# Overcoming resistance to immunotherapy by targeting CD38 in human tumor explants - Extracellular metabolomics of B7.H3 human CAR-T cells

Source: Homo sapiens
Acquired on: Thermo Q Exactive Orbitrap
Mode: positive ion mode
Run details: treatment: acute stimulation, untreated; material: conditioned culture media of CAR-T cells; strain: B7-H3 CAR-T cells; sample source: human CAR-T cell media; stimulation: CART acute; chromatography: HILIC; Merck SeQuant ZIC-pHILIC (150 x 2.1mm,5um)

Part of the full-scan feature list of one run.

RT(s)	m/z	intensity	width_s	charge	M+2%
812	130.090	1.2e6	14	-	-
812	131.083	7.0e5	9	-	-
812	147.067	5.7e5	14	-	-
812	101.107	5.5e5	15	-	-
812	99.092	4.5e5	15	-	-
812	130.127	4.3e5	14	-	-
813	169.095	3.2e6	19	1	-
813	147.118	1.7e6	15	-	-
813	154.124	9.6e5	15	-	-
813	85.084	6.6e5	17	-	-
813	147.123	5.6e5	14	-	-
813	194.085	5.5e5	33	-	-
813	136.100	4.5e5	15	-	-
815	130.082	1.1e6	6	-	-
815	130.082	1.1e6	19	-	-
816	90.095	4.2e5	16	-	-
829	714.809	4.7e5	8	-	-
830	219.083	1.5e6	13	-	-
830	175.101	5.1e5	6	-	-
831	393.194	1.2e6	9	-	-
833	175.179	2.1e6	6	-	-
833	567.307	6.4e5	13	-	-
834	175.108	3.1e6	25	-	-
834	175.106	1.8e6	15	-	-
836	545.326	2.1e6	25	-	-
837	175.056	3.0e6	7	-	-
837	719.436	1.7e6	22	-	-
837	175.143	1.4e6	12	-	-
837	893.545	6.9e5	21	-	-
837	180.075	4.1e5	36	-	-
838	175.100	1.0e6	21	-	-
838	359.239	6.0e5	24	-	-
838	73.063	4.5e5	10	-	-
839	175.182	3.1e6	9	-	-
839	175.093	1.9e6	21	-	-
840	175.078	8.0e5	8	-	-
840	175.159	7.1e5	18	-	-
841	198.105	5.8e5	33	-	-
841	235.098	4.2e5	22	-	-
842	697.454	3.7e6	17	1	-
842	157.109	3.4e6	13	-	-
842	114.103	1.9e6	25	-	-
842	871.565	1.2e6	17	1	-
842	213.075	7.8e5	33	-	-
842	372.216	7.3e5	30	-	-
842	73.063	7.0e5	9	-	-
842	387.210	6.6e5	31	-	-
842	74.024	5.9e5	13	-	-
842	883.056	4.6e5	7	-	-
844	112.087	2.9e6	24	-	-
844	131.129	1.1e6	31	-	-
844	292.198	6.9e5	22	-	-
844	238.115	4.9e5	29	-	-
846	175.146	2.3e6	7	-	-
846	175.136	2.2e6	15	-	-
847	131.101	1.0e6	25	-	-
847	184.124	7.8e5	22	-	-
847	173.104	6.1e5	22	-	-
847	129.114	5.6e5	17	-	-
848	145.109	2.2e6	23	-	-
848	175.132	2.0e6	24	-	-
848	175.150	6.0e5	10	-	-
848	72.081	4.8e5	16	-	-
849	175.060	1.6e6	9	-	-
851	179.091	7.9e5	36	-	-
851	720.437	7.2e5	21	-	-
851	546.328	6.8e5	10	-	-
851	741.417	4.5e5	23	-	-
851	113.071	4.2e5	23	-	-
852	83.060	2.2e6	44	-	-
852	114.055	5.1e5	51	-	-
853	146.165	6.6e5	37	-	-
853	146.093	6.4e5	25	-	-
855	175.055	1.3e6	7	-	-
855	212.151	1.2e6	41	-	-
855	126.055	7.4e5	216	-	-
856	127.098	3.7e6	8	-	-
856	393.194	1.0e6	16	1	-
857	219.083	2.0e6	16	-	-
859	83.060	1.8e6	5	-	-
859	415.177	5.5e5	8	-	-
862	177.087	1.2e6	33	-	-
862	158.154	5.2e5	197	-	-
863	83.060	1.7e6	26	-	-
867	144.113	6.0e5	21	-	-
867	253.096	4.6e5	41	-	-
868	175.113	2.6e6	6	-	-
868	123.040	1.0e6	245	-	-
870	116.071	2.4e6	47	-	-
870	89.071	7.7e5	33	-	-
870	194.085	4.7e5	199	-	-
871	144.982	5.0e5	192	-	-
874	228.196	8.2e5	193	-	-
876	202.180	5.6e5	300	-	-
880	114.092	1.7e6	8	-	-
883	146.081	2.4e6	26	-	-
883	130.086	1.2e6	63	-	-
883	235.093	1.0e6	26	-	-
891	175.113	9.3e5	21	-	-
893	114.092	2.0e6	7	-	-
893	83.060	1.7e6	162	-	-
906	114.092	1.9e6	11	-	-
909	128.071	3.2e6	153	-	-
910	146.081	2.4e6	48	-	-
911	110.071	5.4e5	169	-	-
914	190.108	8.8e5	174	-	-
919	133.105	4.7e5	175	-	-
920	119.082	1.1e6	41	-	-
926	257.933	9.3e5	19	-	-
926	86.060	4.0e5	185	-	-
927	114.092	2.1e6	134	-	-
927	262.888	4.2e5	20	-	-
930	147.077	2.5e6	103	1	-
930	130.050	2.0e6	116	-	-
930	152.047	6.8e5	192	-	-
933	104.071	2.7e6	70	-	-
933	112.087	1.9e6	160	-	-
933	120.066	5.2e5	165	-	-
941	337.172	1.3e6	168	-	-
941	309.129	5.5e5	5	-	-
942	171.113	3.3e6	122	-	-
948	104.071	2.2e6	99	-	-
954	367.183	1.5e6	69	-	-
964	172.133	2.7e6	193	-	-
964	146.081	2.4e6	114	-	-
965	239.139	1.5e6	189	-	-
965	168.139	5.5e5	188	-	-
968	109.101	4.1e5	195	-	-
971	151.601	1.2e6	25	-	-
981	171.113	3.0e6	43	-	-
981	176.103	5.0e5	27	-	-
981	128.107	4.1e5	183	-	-
1014	163.072	1.9e6	27	1	-
1027	171.113	2.7e6	28	-	-
1027	143.040	9.8e5	179	1	-
1028	374.904	4.1e5	95	-	-
1041	130.159	2.0e6	208	-	-
1041	88.076	1.3e6	197	-	-
1041	146.165	7.8e5	40	-	-
1041	544.247	7.5e5	20	-	-
1041	135.077	6.8e5	20	-	-
1041	74.097	5.2e5	200	-	-
1041	148.061	4.2e5	151	-	-
1044	526.237	1.0e6	32	-	-
1046	194.115	1.2e6	14	1	-
1048	144.928	9.1e5	49	-	-
1049	140.972	6.7e5	12	-	-
1049	180.964	4.9e5	14	-	-
1050	234.077	1.5e6	28	-	-
1053	128.945	1.0e6	9	-	-
1053	128.991	8.0e5	8	-	-
1053	212.033	6.4e5	36	-	-
1054	128.948	3.8e6	8	-	-
1054	128.946	1.6e6	15	-	-
1054	128.914	1.6e6	5	-	-
1055	128.961	3.0e6	5	-	-
1055	84.964	5.7e5	16	-	-
1056	234.928	1.2e6	14	-	-
1056	128.970	9.4e5	23	-	-
1056	234.822	5.0e5	31	-	-
1057	128.936	7.4e5	15	-	-
1057	550.870	4.2e5	29	-	-
1058	667.793	8.3e5	22	-	-
1058	442.901	5.8e5	29	-	-
1058	128.971	4.9e5	14	-	-
1059	128.991	1.4e6	16	-	-
1059	319.903	1.4e6	11	-	-
1059	655.833	1.1e6	23	1	-
1059	711.757	1.0e6	15	-	-
1059	848.720	8.9e5	21	-	-
1059	625.788	8.6e5	25	-	-
1059	805.761	7.9e5	18	-	-
1059	292.921	7.3e5	28	-	-
1059	888.741	6.9e5	25	-	-
1059	876.277	5.3e5	23	-	-
1059	918.269	4.5e5	7	-	-
1061	826.740	3.5e6	19	-	-
1061	236.922	3.2e6	33	-	-
1061	811.804	1.9e6	23	-	-
1061	707.812	1.5e6	22	-	-
1061	866.759	1.5e6	9	-	-
1061	612.838	1.3e6	19	-	-
1061	541.820	1.3e6	23	-	-
1061	910.723	1.2e6	15	-	-
1061	509.851	1.2e6	25	-	-
1061	274.923	1.1e6	32	-	-
1061	855.766	1.1e6	17	-	-
1061	466.842	1.0e6	24	-	-
1061	128.963	9.7e5	16	-	-
1061	526.832	9.4e5	26	-	-
1061	823.797	9.2e5	21	1	-
1061	106.972	8.5e5	29	-	-
1061	128.943	7.0e5	13	-	-
1061	939.749	6.8e5	16	-	-
1062	780.803	2.5e6	19	1	-
1062	802.784	1.5e6	22	-	-
1062	488.843	1.3e6	18	-	-
1062	739.815	9.7e5	21	-	-
1062	102.974	9.1e5	26	-	-
1062	169.980	8.1e5	33	-	-
